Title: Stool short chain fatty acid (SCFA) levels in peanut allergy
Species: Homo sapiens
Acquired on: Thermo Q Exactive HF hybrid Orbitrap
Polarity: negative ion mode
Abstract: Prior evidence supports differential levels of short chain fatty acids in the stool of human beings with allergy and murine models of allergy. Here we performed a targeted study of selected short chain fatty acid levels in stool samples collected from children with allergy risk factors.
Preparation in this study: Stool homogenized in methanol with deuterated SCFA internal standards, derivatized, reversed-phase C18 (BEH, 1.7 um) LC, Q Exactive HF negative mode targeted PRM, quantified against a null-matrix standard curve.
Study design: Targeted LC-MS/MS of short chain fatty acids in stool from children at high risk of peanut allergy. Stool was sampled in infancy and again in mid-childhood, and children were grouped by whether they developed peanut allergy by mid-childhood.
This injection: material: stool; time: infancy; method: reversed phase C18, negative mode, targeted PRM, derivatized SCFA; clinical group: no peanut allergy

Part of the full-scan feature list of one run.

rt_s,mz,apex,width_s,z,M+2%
353,172.9364,5.1e3,10,-,-
353,464.8788,4.7e3,9,-,-
353,325.9066,4.3e3,3,-,-
353,284.9248,4.3e3,2,-,-
353,244.8880,4.3e3,12,-,-
353,377.8442,4.1e3,7,-,-
354,247.9237,1.8e4,66,-,-
354,216.9186,6.5e3,31,-,-
354,191.9312,5.5e3,6,-,-
354,295.8819,5.2e3,20,-,-
354,342.8250,4.8e3,21,-,-
354,162.9816,4.7e3,25,-,-
354,385.8681,4.1e3,6,-,-
354,166.9260,8.9e3,35,-,-
354,303.9322,4.3e3,7,-,-
354,239.1287,4.3e3,24,-,-
354,204.9365,4.2e3,4,-,-
355,252.0989,9.5e3,4,-,-
355,395.9088,4.0e3,8,-,-
355,189.9206,4.8e3,7,-,-
355,380.1401,1.4e4,2,-,-
355,407.0823,9.5e3,2,-,-
355,271.0648,6.1e3,22,-,-
355,293.0894,4.6e3,2,-,-
355,438.8742,3.9e3,4,-,-
355,365.8493,3.9e3,4,-,-
355,263.8895,3.9e3,5,-,-
356,346.1159,5.3e3,3,-,-
356,305.9179,6.3e3,21,-,-
356,222.9060,5.7e3,18,-,-
356,159.8859,4.8e3,11,-,-
356,340.8863,4.8e3,6,-,-
356,433.8370,4.4e3,5,-,-
356,226.9178,1.5e4,72,-,-
356,207.8364,1.5e4,49,-,-
356,235.8611,1.1e4,7,-,-
356,174.9140,8.0e3,8,-,-
356,192.8899,4.5e3,8,-,-
356,193.9262,4.4e3,20,-,-
357,196.9464,1.7e4,3,-,-
